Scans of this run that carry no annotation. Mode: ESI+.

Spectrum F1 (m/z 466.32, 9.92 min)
96.62 31
103.63 39
159.98 29
181.03 30
270.85 37
322.10 40
323.21 27
344.78 34
359.21 48
382.24 36
388.83 28
399.19 31
400.35 46
402.24 64
403.78 43
420.02 28
423.85 37
424.18 29
443.15 31
463.31 37
466.32 100
466.38 42

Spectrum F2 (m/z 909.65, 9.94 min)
107.97 17
129.99 22
345.25 14
371.17 14
546.30 13
591.77 14
738.64 14
803.00 15
813.58 16
816.66 18
827.01 16
828.29 16
837.54 16
846.64 13
849.65 13
856.68 14
866.32 14
907.00 14
907.62 16
909.65 100
909.74 14
909.81 18

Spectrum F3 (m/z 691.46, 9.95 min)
341.27 31
342.25 17
344.85 19
402.84 23
485.16 21
561.75 16
595.76 25
596.77 28
598.76 19
607.51 23
608.50 16
620.77 21
623.67 19
630.81 19
660.80 16
664.07 25
667.42 23
670.44 22
676.61 19
688.68 18
691.46 100
691.54 18

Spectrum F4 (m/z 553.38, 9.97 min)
226.96 44
305.16 50
320.88 39
352.89 40
356.87 35
357.15 32
358.95 28
366.66 29
414.83 28
462.82 35
469.80 29
470.16 35
486.16 28
488.17 27
518.85 42
519.01 50
528.99 36
530.80 35
550.65 41
553.38 100
553.43 45
553.47 32

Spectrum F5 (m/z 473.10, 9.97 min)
116.05 50
126.47 32
214.73 43
265.96 40
270.97 39
270.99 40
282.88 45
286.03 34
291.14 48
301.14 58
370.45 40
373.36 52
428.18 38
430.80 46
431.17 43
432.80 37
445.26 33
471.11 100
471.32 47
471.37 74
473.10 43
473.34 54

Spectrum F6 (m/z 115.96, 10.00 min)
100.11 100

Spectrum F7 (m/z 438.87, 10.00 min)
176.99 32
250.18 27
278.92 38
304.58 33
323.87 29
331.22 29
342.88 28
346.36 39
351.12 39
360.84 42
367.87 31
370.88 44
371.14 34
372.16 38
383.15 28
391.85 42
421.83 42
422.82 28
437.24 100
437.29 28
438.82 35
439.15 33

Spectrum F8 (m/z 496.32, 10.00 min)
115.05 34
119.09 34
158.97 41
207.05 25
226.95 100
229.70 25
317.84 27
321.20 30
353.13 42
358.84 24
362.93 23
375.20 42
384.83 20
401.17 20
405.00 22
422.89 35
430.86 20
450.81 30
459.19 28
464.35 33
494.57 56
496.35 35

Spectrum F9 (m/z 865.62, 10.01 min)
226.95 11
306.18 10
614.22 12
618.77 11
624.33 12
657.49 10
667.86 11
684.70 13
765.69 14
770.69 11
776.70 13
780.28 12
788.70 12
788.74 12
793.16 17
802.67 14
807.43 14
813.71 10
820.69 13
865.46 11
865.53 11
865.62 100

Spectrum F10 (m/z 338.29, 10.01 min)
134.10 33
135.10 10
135.12 10
147.08 9
151.01 11
216.90 10
217.14 11
225.15 9
264.10 13
266.20 10
266.33 9
267.20 22
295.86 11
300.48 9
310.93 8
319.69 9
322.26 13
323.22 8
336.30 8
338.11 13
338.28 100
338.41 8

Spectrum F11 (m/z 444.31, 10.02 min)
222.91 42
226.95 36
242.92 43
258.08 31
262.87 32
262.91 31
299.19 46
310.93 35
349.19 64
359.24 35
365.15 46
366.59 43
371.86 33
377.83 47
385.89 37
414.83 45
419.17 33
421.26 43
441.32 34
442.19 40
442.31 32
444.31 100

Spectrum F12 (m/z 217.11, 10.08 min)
131.00 37
133.93 38
137.30 5
139.51 39
156.69 48
157.96 43
172.63 50
173.11 45
180.29 4
200.93 43
215.12 41
215.15 34
216.93 36
217.11 100
217.17 31

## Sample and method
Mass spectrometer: maXis
Method: maXis
Run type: medium control
Data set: M annularis microbial community isolates
